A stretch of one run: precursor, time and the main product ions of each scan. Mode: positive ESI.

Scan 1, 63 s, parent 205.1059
-----
115.066[25]
117.070[25]
118.076[100]
130.074[14]
132.091[17]
142.075[27]
143.082[61]
144.089[28]
146.070[53]
170.068[11]
-----

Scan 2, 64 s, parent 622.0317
-----
290.934[2]
393.972[6]
413.973[4]
415.971[3]
455.988[4]
475.994[4]
477.990[8]
540.005[17]
558.016[7]
622.030[100]
-----

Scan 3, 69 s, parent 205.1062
-----
115.066[39]
117.069[34]
118.076[100]
130.075[19]
132.090[17]
142.075[25]
143.082[67]
144.090[35]
146.070[61]
170.069[16]
-----

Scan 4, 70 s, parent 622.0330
-----
331.959[4]
393.970[6]
413.982[3]
415.973[3]
455.986[4]
475.994[4]
477.992[6]
540.003[21]
558.017[5]
622.030[100]
-----

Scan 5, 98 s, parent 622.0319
-----
331.959[2]
393.972[5]
413.976[3]
415.975[3]
455.988[4]
475.997[5]
477.989[7]
540.005[19]
558.017[5]
622.030[100]
-----

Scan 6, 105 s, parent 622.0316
-----
331.959[4]
393.974[5]
413.981[4]
415.972[3]
455.990[4]
475.995[4]
477.989[9]
540.004[18]
558.017[5]
622.029[100]
-----

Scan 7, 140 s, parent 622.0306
-----
127.095[3]
155.089[3]
171.084[3]
331.960[4]
393.970[5]
475.998[3]
477.992[7]
540.005[19]
558.018[8]
622.031[100]
-----

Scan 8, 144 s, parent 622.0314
-----
171.086[3]
331.961[5]
393.976[6]
415.980[3]
455.991[4]
475.999[4]
477.994[6]
540.009[20]
558.021[8]
622.035[100]
-----

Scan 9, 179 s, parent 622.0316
-----
331.963[4]
393.973[5]
413.984[3]
415.974[4]
455.987[4]
475.996[6]
477.992[6]
540.007[19]
558.018[5]
622.031[100]
-----

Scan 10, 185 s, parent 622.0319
-----
171.086[3]
331.964[3]
393.971[5]
413.986[4]
455.994[5]
475.995[6]
477.991[5]
540.008[21]
558.018[7]
622.031[100]
-----

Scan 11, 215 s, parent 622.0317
-----
289.946[3]
331.960[4]
393.973[5]
413.982[6]
455.989[3]
475.995[5]
477.990[6]
540.009[15]
558.019[5]
622.033[100]
-----

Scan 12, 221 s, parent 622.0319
-----
318.188[4]
351.966[3]
393.973[7]
415.971[4]
455.989[4]
475.993[4]
477.989[6]
540.006[18]
558.016[5]
622.030[100]
-----

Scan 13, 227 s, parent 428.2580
-----
169.143[38]
171.122[31]
197.136[43]
199.116[43]
263.145[51]
280.173[21]
296.200[37]
298.182[100]
299.187[19]
397.246[62]
-----

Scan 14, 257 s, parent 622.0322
-----
331.957[4]
351.966[3]
393.973[6]
415.979[3]
455.990[4]
475.998[4]
477.989[7]
540.006[19]
558.014[5]
622.030[100]
-----

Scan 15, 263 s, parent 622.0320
-----
331.956[4]
393.971[5]
413.980[5]
415.976[3]
475.996[3]
477.994[8]
540.008[16]
541.015[2]
558.016[6]
622.031[100]
-----

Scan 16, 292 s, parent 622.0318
-----
267.947[2]
331.954[3]
393.973[5]
413.977[4]
455.990[3]
475.997[3]
477.987[7]
540.006[16]
558.021[7]
622.029[100]
-----

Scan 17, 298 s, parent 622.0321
-----
329.962[3]
351.960[4]
393.975[6]
415.975[4]
455.988[4]
475.993[4]
477.986[7]
540.006[16]
558.018[8]
622.028[100]
-----

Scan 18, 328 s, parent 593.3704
-----
110.082[88]
184.214[36]
221.111[48]
239.121[55]
249.106[37]
267.114[100]
327.268[50]
565.372[43]
575.356[56]
593.368[45]
-----

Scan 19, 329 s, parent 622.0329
-----
331.956[6]
393.972[5]
413.980[3]
455.986[3]
457.976[3]
475.992[4]
477.992[7]
540.005[16]
558.016[5]
622.030[100]
-----

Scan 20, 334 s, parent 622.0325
-----
290.934[3]
331.960[4]
351.963[3]
393.970[3]
455.993[5]
475.995[4]
477.990[8]
540.008[16]
558.014[5]
622.031[100]
-----

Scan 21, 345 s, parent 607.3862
-----
110.083[89]
198.229[40]
221.111[47]
239.121[48]
249.103[39]
267.115[100]
299.274[34]
341.286[38]
589.370[55]
607.382[53]
-----

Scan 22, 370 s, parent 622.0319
-----
331.960[3]
351.971[2]
393.978[5]
415.979[3]
455.987[4]
475.996[3]
477.987[5]
540.009[16]
558.012[6]
622.032[100]
-----

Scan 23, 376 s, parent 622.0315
-----
393.971[5]
413.977[3]
415.976[3]
455.992[5]
475.995[3]
477.985[7]
540.005[12]
541.002[3]
558.018[4]
622.029[100]
-----

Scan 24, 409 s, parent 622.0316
-----
393.974[4]
413.978[3]
415.973[3]
455.991[4]
475.995[4]
477.990[6]
540.007[15]
541.008[2]
558.021[5]
622.031[100]
-----

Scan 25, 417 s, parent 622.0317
-----
331.954[6]
393.975[4]
413.977[4]
415.971[4]
455.987[4]
475.991[6]
477.989[8]
540.008[21]
558.017[6]
622.029[100]
-----

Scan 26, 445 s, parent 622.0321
-----
291.943[3]
393.974[6]
413.975[4]
415.972[3]
455.990[3]
475.993[5]
477.989[7]
540.008[20]
558.017[6]
622.030[100]
-----

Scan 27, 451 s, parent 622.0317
-----
331.954[4]
393.972[4]
413.975[4]
415.971[3]
455.987[5]
475.993[5]
477.989[7]
540.005[18]
558.018[4]
622.030[100]
-----

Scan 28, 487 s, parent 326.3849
-----
184.214[2]
186.231[17]
187.233[3]
326.383[100]
-----

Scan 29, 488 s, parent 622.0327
-----
269.942[3]
393.974[5]
413.975[3]
455.989[3]
477.990[6]
540.007[19]
558.019[4]
619.440[11]
620.441[5]
622.029[100]
-----

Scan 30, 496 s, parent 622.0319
-----
289.946[3]
331.956[3]
393.976[4]
413.978[3]
455.991[4]
475.995[6]
477.991[6]
540.005[22]
558.018[5]
622.031[100]
-----

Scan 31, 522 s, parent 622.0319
-----
331.960[4]
351.966[3]
393.974[5]
415.973[3]
475.995[4]
477.991[7]
540.002[16]
541.006[3]
558.011[4]
622.028[100]
-----

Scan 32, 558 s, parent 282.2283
-----
106.076[6]
134.106[49]
135.110[3]
210.135[11]
211.143[15]
282.226[100]
-----

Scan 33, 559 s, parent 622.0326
-----
331.955[4]
393.975[5]
413.972[4]
415.975[3]
455.988[3]
475.991[3]
477.987[6]
540.003[18]
558.016[5]
622.029[100]
-----

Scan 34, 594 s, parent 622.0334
-----
289.949[3]
331.960[3]
351.966[3]
393.973[5]
455.991[5]
475.993[3]
477.988[7]
540.004[19]
558.013[7]
622.029[100]
-----

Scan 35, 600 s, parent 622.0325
-----
289.949[2]
331.956[3]
393.974[4]
413.986[3]
415.973[3]
475.994[3]
477.993[7]
540.006[17]
558.015[6]
622.029[100]
-----

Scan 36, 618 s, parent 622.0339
-----
289.946[3]
393.970[5]
413.981[3]
415.973[3]
455.991[2]
475.995[4]
477.989[7]
540.006[13]
558.018[4]
622.030[100]
-----

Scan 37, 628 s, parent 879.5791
-----
168.074[100]
184.044[22]
193.104[40]
248.037[32]
249.068[31]
266.048[26]
284.057[45]
291.078[78]
309.091[29]
327.097[28]
-----

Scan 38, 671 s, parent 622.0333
-----
331.959[4]
393.974[4]
413.977[3]
415.971[3]
455.987[3]
475.992[5]
477.989[6]
540.007[15]
558.015[5]
622.028[100]
-----

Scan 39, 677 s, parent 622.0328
-----
289.944[3]
393.974[5]
413.977[3]
415.972[2]
455.987[4]
475.993[3]
477.990[7]
540.004[22]
558.018[5]
622.029[100]
-----

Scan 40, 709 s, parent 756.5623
-----
138.064[25]
239.100[36]
281.058[34]
285.015[21]
299.067[100]
300.067[23]
341.021[21]
355.072[53]
359.033[49]
415.037[30]
-----

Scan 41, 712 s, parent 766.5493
-----
126.065[7]
138.065[18]
144.076[6]
168.075[6]
204.097[5]
226.076[7]
284.114[6]
524.320[68]
525.319[21]
766.545[100]
-----

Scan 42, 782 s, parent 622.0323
-----
331.956[6]
351.960[4]
393.973[5]
413.979[4]
415.974[5]
475.990[6]
477.985[6]
540.009[19]
558.014[6]
622.027[100]
-----

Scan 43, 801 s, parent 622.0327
-----
331.960[4]
393.972[5]
413.980[3]
415.974[3]
455.990[5]
475.994[5]
477.991[6]
540.006[17]
558.015[5]
622.030[100]
-----

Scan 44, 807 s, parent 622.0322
-----
331.959[4]
393.972[5]
413.978[3]
455.989[4]
475.993[4]
477.989[7]
540.004[17]
541.013[3]
558.017[5]
622.029[100]
-----

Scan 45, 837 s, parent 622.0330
-----
393.974[6]
413.976[4]
415.972[3]
455.987[3]
475.994[4]
477.990[6]
540.004[18]
541.009[2]
558.016[6]
622.029[100]
-----

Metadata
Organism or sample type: Xanthomonas retroflexus and Paenibacillus amylolyticus
Mass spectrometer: microTOF LC
Treatment: co-culture interaction zone
Time: 48 h
Extract: pooled methanol, butanol and ethyl acetate
Medium: 50% tryptic soy agar
Data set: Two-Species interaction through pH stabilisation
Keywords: Metabolomics, Bacteria
